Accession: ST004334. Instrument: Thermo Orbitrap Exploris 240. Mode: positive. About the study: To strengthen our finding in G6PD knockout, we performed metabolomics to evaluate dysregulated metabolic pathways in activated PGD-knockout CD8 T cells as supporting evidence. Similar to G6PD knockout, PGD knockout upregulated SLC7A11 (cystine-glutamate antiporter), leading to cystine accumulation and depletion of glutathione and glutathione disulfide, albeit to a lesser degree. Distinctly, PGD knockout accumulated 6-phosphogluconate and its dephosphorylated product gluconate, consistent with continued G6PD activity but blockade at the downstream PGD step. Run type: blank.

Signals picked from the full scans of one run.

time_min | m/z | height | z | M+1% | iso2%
1.15 | 144.982 | 5.9e5 | - | - | -
1.37 | 195.123 | 2.8e6 | - | - | -
1.37 | 128.953 | 2.6e5 | - | - | -
1.41 | 139.123 | 1.9e6 | - | - | -
1.41 | 122.096 | 7.2e5 | - | - | -
1.41 | 144.982 | 7.0e5 | - | - | -
1.53 | 132.102 | 5.2e5 | - | - | -
1.66 | 132.102 | 4.9e5 | - | - | -
1.73 | 144.982 | 8.3e5 | - | - | -
1.73 | 128.953 | 2.9e5 | - | - | -
2.17 | 139.123 | 3.6e6 | 1 | 8 | -
2.17 | 141.139 | 6.0e5 | - | - | -
2.17 | 179.035 | 5.1e5 | - | - | -
2.17 | 159.149 | 5.1e5 | - | - | -
2.17 | 181.033 | 2.2e5 | - | - | -
2.20 | 167.154 | 7.2e5 | 1 | 9 | -
2.20 | 819.580 | 2.0e5 | 1 | 58 | -
2.22 | 708.512 | 7.6e6 | 1 | 49 | 12
2.22 | 721.507 | 5.9e6 | 1 | 49 | 12
2.22 | 736.544 | 2.4e6 | 1 | 51 | 14
2.22 | 732.341 | 5.0e5 | 1 | 28 | 10
2.22 | 719.346 | 4.0e5 | 1 | 33 | -
2.22 | 780.570 | 3.8e5 | 1 | 49 | 14
2.22 | 150.128 | 3.7e5 | - | - | -
2.22 | 730.246 | 3.3e5 | 1 | 62 | 40
2.22 | 776.233 | 2.9e5 | 1 | 70 | 53
2.22 | 178.159 | 2.8e5 | - | - | -
2.22 | 775.555 | 2.8e5 | 1 | 54 | -
2.22 | 804.264 | 2.2e5 | 1 | 67 | 52
2.22 | 850.252 | 1.6e5 | 1 | 81 | 64
2.24 | 680.481 | 5.6e6 | 1 | 46 | 11
2.24 | 144.982 | 9.7e5 | - | - | -
2.24 | 674.288 | 6.3e5 | 1 | 29 | -
2.24 | 628.196 | 5.5e5 | 1 | 51 | 31
2.24 | 656.227 | 5.3e5 | 1 | 61 | 36
2.24 | 702.215 | 4.6e5 | 1 | 58 | 40
2.24 | 146.980 | 4.3e5 | - | - | -
2.24 | 685.436 | 3.7e5 | 1 | 43 | 11
2.24 | 507.438 | 2.2e5 | 1 | 27 | -
2.24 | 762.559 | 2.0e5 | 1 | 48 | -
2.24 | 743.241 | 2.0e5 | 1 | 56 | 43
2.24 | 676.305 | 1.6e5 | 1 | 30 | -
2.26 | 663.454 | 6.8e6 | 1 | 45 | 10
2.26 | 407.386 | 1.9e6 | 1 | 23 | 2
2.26 | 654.333 | 1.0e6 | 1 | 36 | 7
2.26 | 582.208 | 7.8e5 | 1 | 47 | 27
2.26 | 518.369 | 6.9e5 | 1 | 32 | -
2.26 | 536.429 | 4.8e5 | 1 | 29 | -
2.26 | 554.177 | 4.6e5 | 1 | 38 | 22
2.26 | 379.355 | 4.2e5 | 1 | 15 | -
2.26 | 559.396 | 3.5e5 | 1 | 31 | -
2.26 | 546.400 | 2.9e5 | 1 | 35 | -
2.26 | 402.373 | 2.5e5 | 1 | 25 | -
2.26 | 452.483 | 2.4e5 | 1 | 31 | -
2.26 | 391.284 | 2.4e5 | 1 | 21 | -
2.26 | 163.133 | 2.3e5 | - | - | -
2.26 | 424.452 | 2.3e5 | 1 | 33 | -
2.26 | 669.222 | 2.2e5 | 1 | 57 | 36
2.26 | 396.420 | 2.1e5 | 1 | 24 | -
2.26 | 595.203 | 2.1e5 | 1 | 44 | -
2.26 | 576.333 | 2.1e5 | 1 | 37 | -
2.26 | 682.364 | 2.0e5 | 1 | 36 | -
2.26 | 544.392 | 1.7e5 | 1 | 36 | -
2.26 | 589.328 | 1.6e5 | 1 | 45 | -
2.26 | 442.354 | 1.5e5 | 1 | 28 | -
2.28 | 538.445 | 8.2e5 | 1 | 29 | -
2.28 | 508.189 | 6.9e5 | 1 | 39 | 20
2.28 | 398.363 | 3.7e5 | 1 | 20 | -
2.28 | 393.370 | 3.4e5 | 1 | 13 | -
2.28 | 463.131 | 3.3e5 | 1 | 36 | -
2.28 | 354.373 | 3.0e5 | 1 | 22 | -
2.28 | 499.334 | 2.8e5 | 1 | 36 | -
2.28 | 368.389 | 2.5e5 | 1 | 27 | -
2.28 | 385.415 | 2.3e5 | - | - | -
2.28 | 374.342 | 2.1e5 | 1 | 26 | -
2.28 | 365.339 | 1.8e5 | - | - | -
2.28 | 531.275 | 1.7e5 | 1 | 32 | -
2.28 | 637.495 | 1.7e5 | 1 | 43 | -
2.28 | 398.411 | 1.5e5 | - | - | -
2.29 | 340.358 | 2.6e6 | 1 | 22 | 2
2.29 | 139.123 | 2.3e6 | - | - | -
2.29 | 326.342 | 1.9e6 | 1 | 21 | -
2.29 | 371.102 | 8.9e5 | 1 | 22 | 13
2.29 | 445.120 | 5.3e5 | 1 | 27 | 16
2.29 | 389.112 | 4.4e5 | 1 | 24 | -
2.29 | 506.455 | 3.3e5 | 1 | 26 | -
2.29 | 370.332 | 2.3e5 | 1 | 22 | -
2.29 | 313.274 | 1.8e5 | - | - | -
2.29 | 484.254 | 1.7e5 | - | - | -
2.29 | 285.242 | 1.6e5 | - | - | -
2.31 | 336.312 | 1.2e7 | 1 | 20 | 2
2.31 | 312.326 | 3.8e6 | 1 | 22 | 1
2.31 | 298.311 | 1.7e6 | 1 | 17 | -
2.31 | 351.324 | 1.2e6 | 1 | 16 | -
2.31 | 288.269 | 5.1e5 | 1 | 17 | -
2.31 | 357.384 | 3.3e5 | 1 | 22 | -
2.31 | 434.170 | 2.9e5 | 1 | 21 | -
2.31 | 274.216 | 2.2e5 | - | - | -
2.31 | 167.055 | 2.1e5 | - | - | -
2.31 | 602.351 | 2.0e5 | 1 | 37 | -
2.31 | 311.295 | 1.8e5 | - | - | -
2.31 | 491.231 | 1.5e5 | 1 | 28 | -
2.33 | 260.237 | 2.6e6 | 1 | 19 | -
2.33 | 297.083 | 7.3e5 | - | - | -
2.33 | 279.159 | 4.2e5 | 1 | 12 | -
2.33 | 269.247 | 4.1e5 | 1 | 11 | -
2.33 | 149.023 | 3.7e5 | - | - | -
2.33 | 223.064 | 3.6e5 | - | - | -
2.33 | 310.311 | 3.2e5 | - | - | -
2.33 | 266.284 | 2.6e5 | - | - | -
2.33 | 149.045 | 2.5e5 | - | - | -
2.33 | 478.236 | 2.2e5 | 1 | 28 | 27
2.33 | 286.253 | 2.1e5 | 1 | 16 | -
2.33 | 480.514 | 2.0e5 | 1 | 32 | -
2.33 | 283.263 | 1.7e5 | - | - | -
2.35 | 430.244 | 2.0e6 | 1 | 21 | -
2.35 | 151.096 | 1.9e6 | 1 | 4 | -
2.35 | 284.295 | 1.5e6 | 1 | 14 | -
2.35 | 269.175 | 5.2e5 | 1 | 9 | -
2.35 | 270.279 | 4.4e5 | 1 | 12 | -
2.35 | 286.201 | 4.2e5 | 1 | 11 | -
2.35 | 206.190 | 2.5e5 | - | - | -
2.35 | 433.352 | 2.5e5 | - | - | -
2.35 | 296.295 | 2.2e5 | - | - | -
2.35 | 434.384 | 1.7e5 | - | - | -
2.36 | 338.342 | 8.8e5 | 1 | 17 | -
2.36 | 253.180 | 3.6e5 | - | - | -
2.36 | 391.342 | 3.2e5 | - | - | -
2.36 | 314.233 | 2.1e5 | - | - | -
2.36 | 256.263 | 1.9e5 | - | - | -
2.36 | 238.253 | 1.8e5 | - | - | -
2.36 | 329.243 | 1.6e5 | - | - | -
2.38 | 280.250 | 8.1e5 | 1 | 9 | -
2.38 | 232.206 | 8.0e5 | 1 | 12 | -
2.38 | 377.326 | 5.7e5 | 1 | 12 | -
2.38 | 227.200 | 5.4e5 | - | - | -
2.38 | 356.353 | 5.4e5 | 1 | 23 | -
2.38 | 378.358 | 4.9e5 | 1 | 16 | -
2.38 | 522.437 | 3.2e5 | 1 | 31 | -
2.38 | 209.153 | 3.1e5 | - | - | -
2.38 | 478.411 | 2.7e5 | 1 | 23 | -
2.38 | 392.374 | 2.5e5 | - | - | -
2.38 | 282.279 | 2.1e5 | - | - | -
2.38 | 334.332 | 1.7e5 | - | - | -
2.38 | 258.221 | 1.7e5 | - | - | -
2.40 | 139.123 | 2.7e6 | - | - | -
2.40 | 394.353 | 1.4e6 | 1 | 19 | -
2.40 | 452.395 | 1.4e6 | 1 | 24 | -
2.40 | 408.369 | 9.9e5 | 1 | 22 | 6
2.40 | 132.102 | 9.1e5 | 1 | 6 | -
2.40 | 538.432 | 6.3e5 | 1 | 28 | -
2.40 | 494.406 | 6.2e5 | 1 | 28 | -
2.40 | 364.342 | 6.2e5 | 1 | 17 | -
2.40 | 422.385 | 5.4e5 | 1 | 20 | -
2.40 | 350.327 | 5.0e5 | - | - | -
2.40 | 330.228 | 4.5e5 | - | - | -
2.40 | 414.406 | 3.8e5 | 1 | 25 | -
2.40 | 450.380 | 3.5e5 | - | - | -
2.40 | 363.311 | 3.3e5 | 1 | 20 | -
2.40 | 599.391 | 2.9e5 | 1 | 40 | -
2.40 | 436.400 | 2.6e5 | - | - | -
2.40 | 566.463 | 2.4e5 | 1 | 33 | -
2.40 | 610.489 | 2.2e5 | 1 | 28 | -
2.40 | 401.410 | 2.2e5 | - | - | -
2.40 | 480.427 | 2.0e5 | - | - | -
2.40 | 333.300 | 1.8e5 | - | - | -
2.40 | 251.164 | 1.8e5 | - | - | -
2.40 | 512.148 | 1.6e5 | - | - | -
2.41 | 195.123 | 3.5e6 | - | - | -
2.41 | 438.379 | 2.4e6 | 1 | 23 | 3
2.41 | 680.481 | 2.0e6 | 1 | 43 | 10
2.41 | 496.421 | 1.5e6 | 1 | 27 | 4
2.41 | 380.337 | 9.3e5 | 1 | 18 | -
2.41 | 352.307 | 8.5e5 | 1 | 17 | -
2.41 | 463.449 | 7.1e5 | 1 | 29 | -
2.41 | 234.185 | 5.4e5 | - | - | -
2.41 | 582.458 | 5.0e5 | 1 | 28 | -
2.41 | 164.143 | 4.0e5 | - | - | -
2.41 | 466.411 | 3.9e5 | 1 | 25 | -
2.41 | 626.484 | 2.4e5 | - | - | -
2.41 | 397.201 | 2.2e5 | 1 | 25 | -
2.41 | 694.454 | 2.2e5 | - | - | -
2.41 | 295.118 | 1.9e5 | - | - | -
2.41 | 319.284 | 1.8e5 | - | - | -
2.41 | 276.232 | 1.7e5 | - | - | -
2.41 | 524.453 | 1.7e5 | - | - | -
2.41 | 301.211 | 1.6e5 | - | - | -
2.41 | 327.228 | 1.5e5 | - | - | -
2.43 | 460.269 | 6.6e7 | 1 | 29 | 5
2.43 | 473.265 | 3.9e7 | 1 | 30 | 5
2.43 | 432.238 | 2.0e7 | 1 | 27 | 4
2.43 | 415.212 | 1.7e7 | 1 | 27 | 4
2.43 | 482.406 | 2.8e6 | 1 | 24 | 4
2.43 | 514.317 | 2.8e6 | 1 | 34 | 6
2.43 | 437.194 | 2.5e6 | 1 | 25 | 4
2.43 | 424.364 | 1.5e6 | 1 | 23 | -
2.43 | 540.448 | 1.4e6 | 1 | 28 | 4
2.43 | 846.443 | 6.2e5 | 1 | 55 | -
2.43 | 256.175 | 5.2e5 | - | - | -
2.43 | 453.168 | 5.2e5 | 1 | 27 | -
2.43 | 546.307 | 4.5e5 | 1 | 32 | -
2.43 | 504.296 | 4.1e5 | 1 | 28 | -
2.43 | 281.138 | 3.6e5 | - | - | -
2.43 | 510.437 | 3.1e5 | 1 | 32 | -
2.43 | 484.269 | 2.8e5 | 1 | 32 | -
2.43 | 444.332 | 2.7e5 | - | - | -
2.43 | 213.148 | 2.7e5 | - | - | -
2.43 | 135.102 | 2.5e5 | - | - | -
2.43 | 532.327 | 2.3e5 | - | - | -
2.43 | 502.281 | 2.2e5 | - | - | -
2.43 | 230.175 | 2.1e5 | - | - | -
2.43 | 211.133 | 1.8e5 | - | - | -
2.43 | 227.658 | 1.7e5 | - | - | -
2.43 | 545.322 | 1.5e5 | - | - | -
2.43 | 527.312 | 1.5e5 | - | - | -
2.44 | 488.301 | 3.4e6 | 1 | 29 | 5
2.44 | 526.432 | 2.5e6 | 1 | 29 | 4
2.44 | 468.390 | 1.8e6 | 1 | 27 | -
2.44 | 584.474 | 8.7e5 | 1 | 36 | -
2.44 | 529.328 | 5.2e5 | 1 | 31 | -
2.44 | 488.358 | 4.9e5 | 1 | 30 | -
2.44 | 571.338 | 3.4e5 | 1 | 39 | -
2.46 | 570.458 | 1.8e6 | 1 | 33 | 6
2.46 | 512.416 | 1.7e6 | 1 | 29 | -
2.46 | 532.385 | 6.7e5 | 1 | 30 | -
2.46 | 628.500 | 4.5e5 | 1 | 38 | -
2.46 | 387.181 | 4.3e5 | 1 | 22 | -
2.46 | 404.207 | 4.0e5 | 1 | 25 | -
2.46 | 172.169 | 3.5e5 | - | - | -
2.46 | 158.154 | 2.8e5 | - | - | -
2.46 | 258.206 | 2.4e5 | - | - | -
2.46 | 396.332 | 2.1e5 | - | - | -
2.47 | 556.442 | 1.3e6 | 1 | 28 | 5
2.47 | 445.234 | 1.1e6 | 1 | 26 | 4
2.47 | 614.484 | 9.5e5 | 1 | 33 | -
2.47 | 576.411 | 6.9e5 | 1 | 32 | -
2.47 | 440.359 | 2.2e5 | - | - | -
2.47 | 242.211 | 2.1e5 | - | - | -
2.47 | 672.526 | 1.8e5 | 1 | 34 | -
2.49 | 219.138 | 7.6e5 | 1 | 10 | -
2.49 | 600.469 | 5.8e5 | 1 | 33 | -
2.49 | 658.511 | 3.6e5 | 1 | 33 | -
2.49 | 466.176 | 2.9e5 | - | - | -
2.49 | 228.196 | 2.0e5 | - | - | -
2.49 | 484.384 | 1.7e5 | 1 | 29 | -
2.51 | 620.437 | 5.5e5 | 1 | 34 | -
2.51 | 297.133 | 2.9e5 | 1 | 12 | -
2.51 | 644.495 | 2.2e5 | 1 | 30 | -
2.51 | 123.080 | 1.9e5 | - | - | -
2.52 | 316.212 | 4.7e6 | 1 | 18 | 1
2.52 | 240.181 | 1.6e6 | - | - | -
2.52 | 219.187 | 8.2e5 | 1 | 8 | -
2.52 | 267.968 | 2.7e5 | - | - | -
2.52 | 269.966 | 2.4e5 | - | - | -
2.52 | 183.101 | 1.8e5 | - | - | -
2.54 | 708.491 | 2.9e5 | 1 | 41 | -
2.54 | 186.149 | 2.2e5 | - | - | -
2.56 | 752.516 | 1.7e5 | 1 | 34 | -
2.56 | 172.133 | 1.5e5 | - | - | -
2.58 | 243.183 | 2.5e5 | 2 | 17 | -
2.60 | 139.123 | 3.2e6 | - | - | -
2.60 | 157.133 | 3.1e6 | - | - | -
2.60 | 144.982 | 1.3e6 | - | - | -
2.60 | 122.096 | 9.2e5 | - | - | -
2.60 | 149.013 | 1.8e5 | - | - | -
2.67 | 300.216 | 3.9e5 | - | - | -
2.67 | 255.159 | 1.7e5 | - | - | -
2.69 | 187.144 | 1.9e6 | 1 | 7 | -
2.69 | 128.953 | 7.7e5 | - | - | -
2.69 | 327.337 | 6.8e5 | 1 | 18 | -
2.69 | 157.084 | 6.3e5 | 1 | 4 | 3
2.69 | 299.306 | 5.7e5 | - | - | -
2.69 | 185.128 | 3.3e5 | - | - | -
2.69 | 251.185 | 2.0e5 | - | - | -
2.71 | 270.315 | 3.2e7 | 1 | 20 | -
2.71 | 300.202 | 1.4e6 | 1 | 11 | -
2.71 | 432.238 | 1.1e6 | 1 | 26 | -
2.71 | 680.480 | 9.3e5 | - | - | -
2.71 | 344.228 | 8.4e5 | 1 | 14 | -
2.71 | 256.176 | 7.3e5 | - | - | -
2.71 | 121.966 | 4.3e5 | - | - | -
2.71 | 298.347 | 3.4e5 | - | - | -
2.71 | 135.101 | 3.4e5 | - | - | -
2.71 | 152.128 | 2.3e5 | - | - | -
2.71 | 123.964 | 1.8e5 | - | - | -
2.74 | 233.915 | 1.1e6 | - | - | -
2.74 | 235.913 | 1.0e6 | 1 | 3 | 19
2.74 | 156.138 | 6.3e5 | 1 | 9 | -
2.74 | 242.284 | 5.2e5 | 1 | 9 | -
2.74 | 250.941 | 4.0e5 | - | - | -
2.74 | 252.940 | 3.5e5 | - | - | -
2.74 | 392.246 | 1.5e5 | 1 | 20 | -
2.77 | 195.123 | 4.8e6 | - | - | -
2.77 | 162.009 | 4.9e5 | - | - | -
2.77 | 388.254 | 3.0e5 | 1 | 18 | -
2.77 | 133.086 | 2.7e5 | - | - | -
2.77 | 164.007 | 2.1e5 | - | - | -
2.82 | 272.138 | 1.5e5 | - | - | -
2.85 | 157.133 | 3.0e6 | - | - | -
2.85 | 327.201 | 2.6e5 | 1 | 5 | -
2.85 | 229.096 | 1.6e5 | - | - | -
2.88 | 132.102 | 7.9e5 | - | - | -
2.93 | 139.123 | 9.0e6 | 1 | 8 | -
2.93 | 157.133 | 7.1e6 | 1 | 9 | -
2.93 | 141.139 | 1.1e6 | 1 | 4 | -
2.93 | 183.149 | 6.8e5 | 1 | 6 | -
2.93 | 228.171 | 2.7e5 | - | - | -
2.93 | 125.107 | 2.6e5 | - | - | -
2.93 | 143.154 | 1.6e5 | - | - | -
2.96 | 167.154 | 1.7e6 | 1 | 6 | -
2.96 | 184.181 | 1.6e6 | 1 | 6 | -
2.96 | 185.165 | 1.4e6 | 1 | 6 | -
2.96 | 460.269 | 1.2e6 | 1 | 27 | 3
2.96 | 159.149 | 1.0e6 | - | - | -
2.96 | 488.300 | 7.9e5 | 1 | 29 | 4
2.96 | 210.196 | 7.8e5 | - | - | -
2.96 | 182.165 | 7.6e5 | - | - | -
2.96 | 284.207 | 6.0e5 | - | - | -
2.96 | 736.543 | 4.5e5 | 1 | 48 | 11
2.96 | 328.233 | 2.8e5 | - | - | -
2.96 | 223.191 | 2.5e5 | - | - | -
2.96 | 212.212 | 2.1e5 | - | - | -
3.01 | 200.237 | 1.3e7 | 1 | 14 | 1
3.01 | 128.953 | 1.1e6 | - | - | -
3.01 | 722.510 | 4.6e5 | - | - | -
3.01 | 256.175 | 4.2e5 | 1 | 9 | -
3.01 | 432.238 | 3.8e5 | 1 | 24 | -
3.01 | 157.084 | 3.6e5 | - | - | -
3.01 | 680.480 | 3.3e5 | 1 | 49 | -
3.01 | 152.128 | 2.1e5 | - | - | -
3.01 | 242.284 | 2.1e5 | - | - | -
3.01 | 135.101 | 1.9e5 | - | - | -
3.04 | 144.982 | 2.3e6 | - | - | -
3.04 | 146.980 | 1.1e6 | - | - | -
3.04 | 300.202 | 1.0e6 | 1 | 11 | -
3.04 | 344.228 | 6.2e5 | 1 | 14 | -
3.04 | 123.964 | 1.6e5 | - | - | -
3.06 | 178.123 | 1.4e6 | 1 | 10 | -
3.14 | 139.123 | 1.3e7 | 1 | 11 | -
3.17 | 157.133 | 1.2e7 | 1 | 9 | -
3.17 | 184.181 | 3.4e6 | 1 | 8 | -
3.17 | 167.154 | 3.3e6 | 1 | 9 | -
3.17 | 185.165 | 2.8e6 | 1 | 8 | -
3.17 | 141.139 | 2.3e6 | 1 | 7 | -
3.17 | 159.149 | 1.9e6 | 1 | 6 | -
3.17 | 210.196 | 1.8e6 | 1 | 11 | -
3.17 | 182.165 | 1.7e6 | 1 | 8 | -
3.17 | 183.149 | 1.4e6 | 1 | 8 | -
3.17 | 284.207 | 1.2e6 | 1 | 12 | -
3.17 | 132.102 | 1.2e6 | - | - | -
3.17 | 240.181 | 1.2e6 | 1 | 9 | -
3.17 | 736.543 | 7.1e5 | 1 | 49 | 14
3.17 | 223.192 | 5.8e5 | 1 | 9 | -
3.17 | 708.511 | 5.8e5 | 1 | 47 | 11
3.17 | 328.233 | 5.7e5 | 1 | 13 | -
3.17 | 125.107 | 5.4e5 | - | - | -
3.17 | 212.212 | 5.4e5 | - | - | -
3.17 | 228.171 | 4.4e5 | 1 | 10 | -
3.17 | 143.154 | 4.3e5 | - | - | -
3.17 | 251.223 | 4.0e5 | 1 | 11 | -
3.17 | 201.160 | 3.3e5 | - | - | -
3.17 | 158.117 | 2.8e5 | - | - | -
3.17 | 156.149 | 2.8e5 | - | - | -
3.17 | 148.133 | 2.7e5 | - | - | -
3.17 | 134.117 | 2.7e5 | - | - | -
3.17 | 299.137 | 2.3e5 | 1 | 11 | 36
3.17 | 140.107 | 2.3e5 | - | - | -
3.17 | 144.138 | 2.0e5 | - | - | -
3.17 | 224.176 | 1.9e5 | - | - | -
3.17 | 372.259 | 1.9e5 | - | - | -
3.17 | 139.119 | 1.7e5 | - | - | -
3.17 | 160.133 | 1.7e5 | - | - | -
3.17 | 145.170 | 1.6e5 | - | - | -
3.17 | 226.191 | 1.5e5 | - | - | -
3.19 | 488.300 | 9.0e5 | 1 | 31 | 5
3.19 | 300.169 | 4.5e5 | 1 | 10 | 34
3.19 | 260.082 | 3.6e5 | 1 | 8 | 39
3.19 | 218.071 | 1.9e5 | - | - | -
3.19 | 177.045 | 1.8e5 | - | - | -
3.22 | 128.953 | 1.0e6 | - | - | -
3.28 | 271.319 | 3.7e5 | - | - | -
3.31 | 233.915 | 4.4e5 | - | - | -
3.31 | 235.913 | 3.9e5 | 1 | 5 | 18
3.33 | 200.237 | 2.2e7 | 1 | 15 | 1
3.33 | 144.982 | 3.0e6 | 1 | 3 | -
3.33 | 128.953 | 1.1e6 | - | - | -
3.33 | 300.202 | 9.4e5 | 1 | 12 | -
3.33 | 121.966 | 5.2e5 | - | - | -
3.33 | 344.228 | 5.0e5 | 1 | 14 | -
3.33 | 256.175 | 4.6e5 | - | - | -
3.33 | 151.096 | 4.5e5 | 1 | 5 | -
3.33 | 157.084 | 4.2e5 | 1 | 5 | -
3.33 | 234.918 | 3.7e5 | - | - | -
3.33 | 168.946 | 3.1e5 | - | - | -
3.33 | 158.154 | 2.8e5 | 1 | 11 | -
3.33 | 135.101 | 2.5e5 | - | - | -
3.33 | 163.968 | 2.3e5 | - | - | -
3.33 | 123.964 | 2.1e5 | - | - | -
3.33 | 152.128 | 1.9e5 | - | - | -
3.33 | 242.284 | 1.9e5 | - | - | -
